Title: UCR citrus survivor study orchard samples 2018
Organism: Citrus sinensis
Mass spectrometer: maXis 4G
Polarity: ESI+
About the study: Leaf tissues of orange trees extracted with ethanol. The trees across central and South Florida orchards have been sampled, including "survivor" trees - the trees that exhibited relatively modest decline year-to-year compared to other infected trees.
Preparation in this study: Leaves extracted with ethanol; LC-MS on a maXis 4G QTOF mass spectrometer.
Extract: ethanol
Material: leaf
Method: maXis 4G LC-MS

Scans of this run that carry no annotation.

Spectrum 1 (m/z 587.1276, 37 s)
m/z 216.9857|0.12;229.0856|0.15;239.0661|0.17;243.1735|0.15;275.0201|0.38;319.0993|0.13;321.0280|0.26;327.1603|1.00;345.2386|0.33;346.2471|0.12

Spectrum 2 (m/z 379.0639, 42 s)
m/z 147.0427|0.29;218.0800|0.17;220.1174|0.11;229.0851|0.19;233.0269|0.44;234.0272|0.11;243.0950|0.09;313.1428|0.76;377.1267|0.15;379.0614|1.00

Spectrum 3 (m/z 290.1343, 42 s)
m/z 172.0743|0.18;200.0867|0.43;202.0840|0.23;229.0843|0.41;230.0875|0.18;230.1166|0.37;251.0682|0.76;269.0807|0.19;275.0759|0.35;290.1384|1.00

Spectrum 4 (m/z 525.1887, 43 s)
m/z 120.0805|0.11;166.0863|0.09;205.0939|0.11;229.0859|0.16;259.0942|0.09;265.0826|1.00;266.0875|0.14;267.0981|0.28;281.0768|0.48;523.1412|0.20

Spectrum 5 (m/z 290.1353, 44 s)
m/z 172.0764|0.13;200.0860|0.38;202.0876|0.36;229.0855|0.59;230.1174|0.36;251.0691|1.00;269.0817|0.22;272.1270|0.15;275.0779|0.34;290.1396|0.78

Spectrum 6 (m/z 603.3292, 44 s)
m/z 125.0549|0.19;229.0853|0.17;243.1756|0.37;281.0794|0.22;327.1614|0.30;345.2410|1.00;346.2405|0.13;349.1415|0.68;350.1421|0.12;379.0636|0.19

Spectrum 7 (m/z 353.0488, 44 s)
m/z 147.0442|0.24;185.0959|0.16;233.0251|0.46;233.1257|0.13;245.0777|0.14;317.0980|0.13;349.0614|0.20;351.0739|0.28;351.1140|0.16;353.0509|1.00

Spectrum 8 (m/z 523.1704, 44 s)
m/z 166.0885|0.19;167.0905|0.12;188.0692|0.25;205.0979|0.11;245.1226|0.16;259.0983|0.23;265.0838|1.00;267.0998|0.24;281.0785|0.64;282.0930|0.13

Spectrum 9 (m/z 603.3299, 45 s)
m/z 125.0574|0.25;229.0878|0.13;243.1749|0.35;259.0998|0.23;281.0859|0.12;327.1546|0.18;345.2402|1.00;346.2448|0.23;349.1464|0.43;379.0657|0.29

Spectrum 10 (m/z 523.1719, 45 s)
m/z 166.0877|0.13;188.0710|0.22;205.0971|0.14;229.0872|0.14;259.0956|0.26;265.0835|1.00;267.0979|0.29;281.0793|0.52;282.0842|0.15;299.0909|0.15

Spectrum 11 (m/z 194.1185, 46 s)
m/z 89.9602|0.08;133.0396|0.08;134.0188|0.10;161.0365|0.17;167.0832|0.08;170.0423|0.25;174.0608|0.10;178.0241|0.10;182.0547|0.12;194.1191|1.00

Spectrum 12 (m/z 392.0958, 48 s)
m/z 120.0803|0.77;121.0840|0.10;155.0381|0.09;166.0873|1.00;213.0534|0.14;229.0930|0.14;259.0986|0.11;352.1005|0.09;365.0208|0.09;392.0952|0.66

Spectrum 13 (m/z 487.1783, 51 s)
m/z 189.0570|0.07;201.0531|0.05;205.0514|0.05;217.0494|0.05;229.0516|0.06;229.0861|0.24;243.1040|0.16;245.1146|0.13;259.0968|1.00;260.0984|0.18

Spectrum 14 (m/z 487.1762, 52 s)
m/z 189.0545|0.06;205.0485|0.04;229.0488|0.07;229.0877|0.30;230.0890|0.05;243.1022|0.20;244.0759|0.04;245.1185|0.08;259.0974|1.00;260.0999|0.19

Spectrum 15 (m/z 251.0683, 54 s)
m/z 86.0948|0.02;104.0516|0.02;107.0617|0.03;120.0798|0.02;125.0005|0.02;148.0473|0.04;186.1018|0.03;193.0472|0.03;227.0802|0.03;251.0681|1.00

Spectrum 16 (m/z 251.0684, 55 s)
m/z 135.0742|0.02;166.0875|0.03;170.0403|0.02;187.0247|0.02;205.0560|0.02;227.0669|0.02;233.0856|0.03;237.0209|0.02;249.1128|0.02;251.0680|1.00

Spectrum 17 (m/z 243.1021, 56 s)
m/z 131.0494|0.40;159.0456|0.10;173.0595|0.18;175.0387|0.15;187.0401|0.09;189.0551|0.69;190.0586|0.08;201.0567|0.17;213.0548|0.11;243.1037|1.00

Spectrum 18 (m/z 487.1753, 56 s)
m/z 189.0558|0.06;205.0529|0.03;229.0490|0.13;229.0856|0.26;230.0523|0.05;243.1029|0.18;244.0742|0.04;245.1189|0.08;259.0974|1.00;260.1008|0.16

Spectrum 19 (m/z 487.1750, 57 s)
m/z 189.0543|0.11;217.0491|0.08;229.0496|0.08;229.0874|0.32;230.0892|0.05;243.1028|0.19;244.1042|0.05;245.1152|0.10;259.0972|1.00;260.1002|0.22

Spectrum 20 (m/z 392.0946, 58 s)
m/z 86.0968|0.11;198.1254|0.08;203.0491|0.08;217.0415|0.07;230.0464|0.14;234.0760|0.07;308.1703|0.14;372.0465|0.07;390.1307|0.13;392.0985|1.00

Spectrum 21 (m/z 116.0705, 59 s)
m/z 97.0619|0.11;116.0707|1.00

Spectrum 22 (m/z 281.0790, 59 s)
m/z 87.0559|0.10;102.0518|0.08;120.0799|0.08;151.0538|0.08;185.0476|0.12;199.1813|0.10;258.0848|0.09;263.1429|0.10;263.2375|0.07;281.0811|1.00

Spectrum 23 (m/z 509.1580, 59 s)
m/z 177.0603|0.04;183.0646|0.05;225.0746|0.07;251.0684|0.63;252.0729|0.13;265.0862|0.16;269.0789|0.15;281.0787|1.00;282.0845|0.15;299.0901|0.25

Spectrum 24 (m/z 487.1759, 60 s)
m/z 189.0546|0.10;227.0686|0.05;229.0505|0.13;229.0874|0.30;230.0897|0.07;243.1001|0.22;244.1026|0.05;245.1172|0.09;259.0967|1.00;260.0993|0.22

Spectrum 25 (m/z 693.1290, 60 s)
m/z 147.0445|0.67;229.0733|0.14;233.0275|0.46;337.0523|0.55;338.0640|0.21;347.1268|0.14;377.1403|0.26;379.0654|1.00;380.0703|0.40;649.2209|0.13

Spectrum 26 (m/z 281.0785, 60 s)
m/z 136.9917|0.06;144.0588|0.06;153.0153|0.07;160.0925|0.07;186.0878|0.07;213.1683|0.08;240.0056|0.07;244.1680|0.06;268.0841|0.06;281.0780|1.00

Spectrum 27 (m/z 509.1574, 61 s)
m/z 245.1142|0.05;251.0684|0.59;252.0705|0.08;265.0844|0.15;267.1049|0.06;269.0810|0.05;281.0786|1.00;282.0834|0.15;299.0920|0.22;300.0899|0.06

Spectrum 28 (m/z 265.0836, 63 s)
m/z 105.0324|0.14;120.0806|0.17;145.0297|0.13;151.0444|0.20;177.0512|0.16;201.0726|0.17;237.0271|0.13;242.0664|0.18;246.0516|0.13;265.0817|1.00

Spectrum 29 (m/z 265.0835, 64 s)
m/z 105.0687|0.15;141.0232|0.14;147.0429|0.24;160.9319|0.17;177.0545|0.29;198.9961|0.13;205.0594|0.17;217.0412|0.13;230.0400|0.14;265.0852|1.00

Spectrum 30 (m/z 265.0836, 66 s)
m/z 80.0527|0.17;96.0822|0.17;119.0156|0.18;133.0315|0.18;160.0468|0.19;177.0549|0.39;215.0284|0.18;229.0837|0.19;230.0846|0.22;265.0862|1.00

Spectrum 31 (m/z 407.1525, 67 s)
m/z 145.0831|0.07;163.0388|0.08;177.0566|0.13;188.0715|0.09;199.0350|0.07;239.1024|0.07;404.1570|0.09;405.1571|0.09;405.2370|0.06;407.1516|1.00

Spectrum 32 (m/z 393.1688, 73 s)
m/z 85.0277|0.20;171.0661|0.13;175.0624|0.11;189.0772|0.11;190.0845|0.23;232.0972|0.11;234.1131|1.00;235.1166|0.10;308.1683|0.18;393.1704|0.81

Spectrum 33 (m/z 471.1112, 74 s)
m/z 147.0415|0.09;163.0381|1.00;164.0413|0.15;188.0699|0.10;189.0569|0.11;229.0868|0.58;245.1169|0.19;325.0918|0.37;468.2000|0.09;471.1086|0.92

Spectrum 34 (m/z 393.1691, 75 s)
m/z 171.0640|0.03;175.0625|0.08;189.0795|0.10;190.0858|0.20;191.0882|0.03;216.1017|0.06;232.0963|0.04;234.1124|1.00;235.1169|0.10;393.1703|0.13

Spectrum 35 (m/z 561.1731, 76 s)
m/z 118.0648|0.07;146.0583|0.14;147.0430|0.08;188.0701|1.00;205.0971|0.55;206.0958|0.07;337.0585|0.08;558.2266|0.06;559.1691|0.06;559.2349|0.09

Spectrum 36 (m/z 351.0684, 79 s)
m/z 123.0536|0.08;126.0263|0.08;142.0622|0.09;170.0269|0.08;185.0943|0.22;190.0862|0.75;191.0927|0.25;230.0933|0.13;349.1433|0.22;351.0694|1.00

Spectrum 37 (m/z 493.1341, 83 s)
m/z 177.0549|0.10;218.0838|0.07;229.0838|0.18;245.1207|0.13;265.0841|0.33;266.0864|0.10;267.1003|0.16;490.1645|0.08;491.2032|0.07;493.1332|1.00

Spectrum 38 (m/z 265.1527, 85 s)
m/z 86.0955|0.05;117.0337|0.17;120.0803|0.17;145.0284|0.38;166.0872|0.06;177.0552|1.00;178.0560|0.08;247.1317|0.07;248.1296|0.10;249.1390|0.06

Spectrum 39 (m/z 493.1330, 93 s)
m/z 127.0351|0.29;145.0516|0.20;171.1009|0.58;251.0698|0.22;265.0848|0.80;266.0912|0.22;267.1006|0.38;490.1887|0.20;491.2029|0.35;493.1346|1.00

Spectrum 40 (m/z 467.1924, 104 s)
m/z 160.0755|0.13;176.0716|0.74;177.0746|0.12;190.0878|0.12;218.1171|0.14;289.0526|0.34;380.1710|0.18;422.1814|0.17;465.2243|1.00;467.1924|0.94

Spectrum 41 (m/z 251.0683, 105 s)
m/z 120.0828|0.17;142.0748|0.08;149.0611|0.17;172.1145|0.09;176.1139|0.10;203.0326|0.11;206.0869|0.15;211.1495|0.08;230.1000|0.11;251.0691|1.00

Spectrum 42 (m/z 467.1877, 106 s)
m/z 174.0907|0.08;176.0700|0.72;177.0734|0.11;190.0864|0.14;218.1181|0.26;289.0537|0.30;380.1695|0.16;422.1841|0.10;465.2242|1.00;467.1890|0.67

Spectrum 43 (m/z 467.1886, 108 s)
m/z 127.0347|0.09;151.0370|0.06;176.0695|0.24;229.0905|0.06;289.0530|0.29;304.1894|0.08;424.2970|0.06;465.1317|0.06;465.2201|0.23;467.1874|1.00

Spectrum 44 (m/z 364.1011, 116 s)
m/z 147.0437|0.22;185.0423|0.12;203.0700|0.11;245.0792|0.07;259.0451|0.05;344.2428|0.09;348.0945|0.09;362.1931|0.06;362.2533|0.08;364.0999|1.00

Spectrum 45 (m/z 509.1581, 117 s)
m/z 175.0385|0.17;183.0660|0.25;187.0381|0.09;207.0661|0.06;229.0860|1.00;230.0900|0.09;242.1192|0.05;251.0693|0.08;281.0803|0.17;391.1375|0.08

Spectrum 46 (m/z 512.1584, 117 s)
m/z 159.0446|0.04;175.0382|0.13;187.0385|0.06;229.0858|1.00;230.0903|0.17;251.0653|0.04;281.0786|0.11;282.0826|0.03;391.1393|0.11;392.1444|0.04

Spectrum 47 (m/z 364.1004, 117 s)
m/z 113.0190|0.08;147.0415|0.09;175.0388|0.11;185.0395|0.09;203.0728|0.10;215.0646|0.09;227.0749|0.08;259.0429|0.13;348.0928|0.08;364.1026|1.00

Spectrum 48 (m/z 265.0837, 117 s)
m/z 131.0535|0.15;145.0622|0.18;147.0428|0.18;161.0905|0.17;176.0349|0.17;177.0468|0.27;221.1239|0.15;236.0511|0.15;246.0921|0.18;265.0848|1.00

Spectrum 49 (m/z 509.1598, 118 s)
m/z 175.0386|0.19;183.0652|0.62;187.0391|0.12;207.0650|0.11;229.0860|1.00;230.0910|0.10;242.1181|0.11;251.0685|0.17;281.0797|0.30;391.1416|0.11

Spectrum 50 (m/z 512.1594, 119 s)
m/z 175.0375|0.12;183.0641|0.17;229.0870|1.00;230.0885|0.14;251.0670|0.51;252.0732|0.11;281.0791|0.95;282.0831|0.26;299.0905|0.26;510.1810|0.14

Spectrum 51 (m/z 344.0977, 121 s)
m/z 109.0649|0.03;116.0488|0.04;125.0573|0.03;134.0596|1.00;135.0431|0.15;135.0621|0.10;180.0660|0.37;181.0684|0.04;243.1743|0.05;344.0948|0.05

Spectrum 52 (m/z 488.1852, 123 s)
m/z 189.0549|0.22;229.0866|0.49;241.0837|0.19;243.1016|0.29;259.0974|1.00;260.1009|0.22;367.1125|0.48;444.1974|0.94;445.1966|0.24;488.1859|0.28

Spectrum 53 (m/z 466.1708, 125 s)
m/z 173.0827|0.13;200.0712|0.24;218.0804|0.80;260.0930|0.10;344.1145|0.23;345.1151|0.09;362.1212|0.20;380.1336|0.57;381.1319|0.10;466.1701|1.00

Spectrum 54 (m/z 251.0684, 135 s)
m/z 85.0302|0.10;149.0571|0.06;164.0366|0.06;167.1123|0.06;202.0996|0.06;208.8110|0.07;212.1650|0.07;229.0097|0.07;232.0547|0.07;251.0671|1.00

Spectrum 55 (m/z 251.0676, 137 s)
m/z 146.1030|0.14;158.9971|0.14;167.0661|0.16;168.0203|0.15;181.0504|0.17;186.0697|0.22;213.0886|0.17;215.0942|0.27;217.0520|0.16;251.0655|1.00

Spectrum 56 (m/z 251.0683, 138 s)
m/z 107.0864|0.14;109.1024|0.14;129.0734|0.11;143.0442|0.08;175.1065|0.16;195.0683|0.13;202.0751|0.09;233.1506|0.10;247.0601|0.12;251.0682|1.00

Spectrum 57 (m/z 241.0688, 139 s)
m/z 105.0331|0.49;131.0490|0.28;173.0602|0.15;175.0400|0.23;181.0486|0.51;187.0356|0.22;189.0548|0.67;201.0515|0.18;224.1083|0.25;241.0710|1.00

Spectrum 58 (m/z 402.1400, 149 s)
m/z 105.0341|0.08;134.0598|1.00;171.1147|0.05;221.0770|0.06;223.0988|0.14;226.1071|0.40;238.1113|0.05;254.0843|0.06;385.1467|0.06;402.1425|0.47

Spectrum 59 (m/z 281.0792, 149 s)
m/z 98.9743|0.19;158.0715|0.28;167.0720|0.20;173.0970|0.25;175.0773|0.39;191.0417|0.45;195.0637|0.25;201.0053|0.21;203.0390|0.36;281.0772|1.00

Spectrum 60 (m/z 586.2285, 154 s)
m/z 147.0449|0.09;174.0907|0.11;175.0400|0.25;200.1077|0.09;207.0654|0.36;218.1174|0.52;219.1194|0.08;380.1710|1.00;381.1753|0.21;586.2282|0.97
